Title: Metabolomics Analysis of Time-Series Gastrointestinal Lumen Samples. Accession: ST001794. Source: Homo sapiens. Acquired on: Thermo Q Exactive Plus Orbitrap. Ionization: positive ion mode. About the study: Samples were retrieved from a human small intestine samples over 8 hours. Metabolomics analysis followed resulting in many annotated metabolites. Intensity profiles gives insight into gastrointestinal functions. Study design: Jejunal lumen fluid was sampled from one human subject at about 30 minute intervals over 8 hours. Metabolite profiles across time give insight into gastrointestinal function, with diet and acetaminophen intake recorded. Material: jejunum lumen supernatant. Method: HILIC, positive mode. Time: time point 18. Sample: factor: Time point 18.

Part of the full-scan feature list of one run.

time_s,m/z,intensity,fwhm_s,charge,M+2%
257,284.1167,3.8e5,10,-,-
257,314.2333,1.8e5,6,-,-
258,61.0400,7.4e5,10,-,-
258,74.0966,1.7e6,5,-,-
258,123.1000,8.9e5,8,-,-
258,214.0354,5.0e5,2,-,-
258,89.0599,2.1e5,41,-,-
259,88.1123,1.5e6,5,-,-
259,156.1388,2.3e5,6,-,-
259,214.0675,1.9e5,10,-,-
259,100.0775,1.7e5,3,-,-
260,123.1002,7.7e5,2,-,-
260,168.1235,3.7e5,112,-,-
260,101.0793,5.8e5,5,-,-
261,61.0400,6.7e5,6,-,-
261,214.1500,5.1e5,1,-,-
261,214.0356,4.9e5,6,-,-
261,239.1493,1.8e5,48,-,-
262,88.1123,1.3e6,4,-,-
262,77.0387,1.6e6,1,-,-
262,88.1124,1.2e6,2,-,-
262,151.0969,8.6e5,52,-,-
262,214.1463,5.7e5,3,-,-
262,186.0766,2.3e5,5,-,-
262,138.0554,1.8e5,6,-,-
263,101.0793,6.1e5,6,-,-
263,124.0872,4.1e5,28,-,-
264,89.0792,1.9e5,17,-,-
264,412.3068,1.9e5,5,-,-
264,489.3083,2.6e5,3,1,-
265,102.1280,1.7e6,6,-,-
265,88.1123,1.2e6,4,-,-
265,214.1023,9.0e5,8,-,-
265,72.0810,1.9e5,18,-,-
266,214.1495,5.8e5,11,-,-
267,230.1409,3.2e5,48,-,-
267,74.0966,1.7e6,3,-,-
267,80.1342,4.3e5,2,-,-
267,100.1123,2.2e5,23,-,-
267,528.2744,1.7e5,5,-,-
267,60.0447,8.4e5,3,-,-
267,138.0917,2.7e5,92,-,-
268,61.0400,6.3e5,7,-,-
268,328.2492,4.3e5,10,-,-
268,316.2491,3.6e5,9,1,-
268,287.1401,2.8e5,9,1,-
268,261.1454,2.1e5,5,-,-
268,273.2543,2.0e5,104,-,-
269,466.2998,2.1e6,5,1,3
269,501.3370,1.7e6,4,1,-
269,77.0388,1.6e6,7,1,-
269,88.1123,1.2e6,2,-,-
269,484.3104,1.0e6,5,1,-
269,60.0447,7.7e5,2,-,-
269,286.1325,2.7e5,7,-,-
269,574.4263,1.9e5,4,-,-
269,551.3503,1.8e5,5,1,-
269,102.1280,1.6e6,2,-,-
269,529.3684,8.2e5,5,1,-
269,80.1343,7.3e5,2,-,-
269,506.2925,6.2e5,5,1,-
270,237.0699,5.1e5,7,-,-
270,197.0674,3.9e5,4,-,-
270,111.0919,3.3e5,39,-,-
270,245.0926,5.1e5,6,1,-
270,80.1343,7.7e5,4,-,-
271,170.0605,2.7e5,5,-,-
271,88.1123,1.3e6,6,-,-
271,214.0297,3.7e5,3,-,-
272,88.1122,1.1e6,2,-,-
272,60.0447,8.7e5,3,-,-
272,231.0849,3.0e5,4,-,-
273,102.1280,1.8e6,5,-,-
273,151.0618,4.4e5,5,-,-
273,453.3447,2.4e5,11,-,-
273,74.0966,1.8e6,6,-,-
273,314.2333,5.2e5,8,1,-
274,472.3045,1.1e6,6,1,8
274,214.1004,1.1e6,27,-,-
274,60.0447,1.0e6,6,-,-
274,386.2911,6.9e5,8,1,-
274,214.1501,5.7e5,2,1,-
274,283.1040,3.0e5,5,-,-
274,103.9558,3.0e5,19,-,-
275,74.0966,1.7e6,4,-,-
275,414.3012,1.3e6,6,1,5
275,214.1466,6.3e5,17,1,-
275,196.1554,2.0e5,111,-,-
275,384.2753,1.9e5,9,-,-
276,88.1123,1.2e6,2,-,-
276,163.1333,1.1e6,26,-,-
277,214.0355,5.2e5,11,-,-
277,494.3486,4.7e5,5,1,-
277,484.3644,3.2e5,15,-,-
277,539.4069,2.4e5,5,1,-
278,450.3227,1.9e5,6,1,-
278,466.2997,1.6e6,4,1,4
278,501.3369,1.5e6,4,1,-
278,529.3683,9.5e5,3,1,-
278,358.2596,8.9e5,6,-,-
